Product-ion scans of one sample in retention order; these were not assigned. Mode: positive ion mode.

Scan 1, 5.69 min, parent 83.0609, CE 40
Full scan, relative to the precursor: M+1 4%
strong (>30%): 69.814 71.133 71.180 71.268

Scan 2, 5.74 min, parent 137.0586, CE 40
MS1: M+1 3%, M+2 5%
strong (>30%): 137.059
medium (5-30%): 71.054 119.035 120.033

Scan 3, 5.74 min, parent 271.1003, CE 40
strong (>30%): 138.055 139.053 139.059 271.099
medium (5-30%): 137.058 217.829 217.854
weak (<5%): 176.788

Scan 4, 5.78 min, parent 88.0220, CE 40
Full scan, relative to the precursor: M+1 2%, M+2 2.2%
strong (>30%): 58.996 88.022
medium (5-30%): 61.011 70.066 79.873

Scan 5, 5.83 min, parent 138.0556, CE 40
strong (>30%): 91.026 138.055
medium (5-30%): 61.002 90.001 120.032 121.101
weak (<5%): 61.018 85.111 96.080 108.012

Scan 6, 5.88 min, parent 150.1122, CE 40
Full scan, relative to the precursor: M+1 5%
strong (>30%): 51.291 57.439 62.730 72.725 78.423 79.229 104.970 108.427 150.113

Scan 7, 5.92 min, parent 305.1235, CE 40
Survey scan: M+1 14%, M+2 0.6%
strong (>30%): 112.087 217.187
medium (5-30%): 66.018 244.126 271.089 279.260

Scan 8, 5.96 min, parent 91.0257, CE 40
strong (>30%): 61.002 91.026
medium (5-30%): 59.478 80.584

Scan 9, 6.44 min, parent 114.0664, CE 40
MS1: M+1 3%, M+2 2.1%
strong (>30%): 114.066
medium (5-30%): 86.072 93.880

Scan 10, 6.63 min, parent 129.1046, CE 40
strong (>30%): 111.081 129.105
medium (5-30%): 57.053 98.078 100.094
weak (<5%): 61.941 101.070

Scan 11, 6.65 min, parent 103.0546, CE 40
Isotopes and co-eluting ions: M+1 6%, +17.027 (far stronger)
strong (>30%): 103.055
medium (5-30%): 53.039 95.050
weak (<5%): 85.945

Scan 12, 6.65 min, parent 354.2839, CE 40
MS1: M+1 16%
strong (>30%): 60.923 94.089 186.926 199.809

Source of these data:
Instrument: Thermo Q Exactive Orbitrap
Sample: run type: medium control; material: DMEM with 10% fetal bovine serum; treatment: untreated; chromatography: HILIC; SeQuant ZIC-pHILIC 5um polymer, 150x2.1mm; group: NT
Project: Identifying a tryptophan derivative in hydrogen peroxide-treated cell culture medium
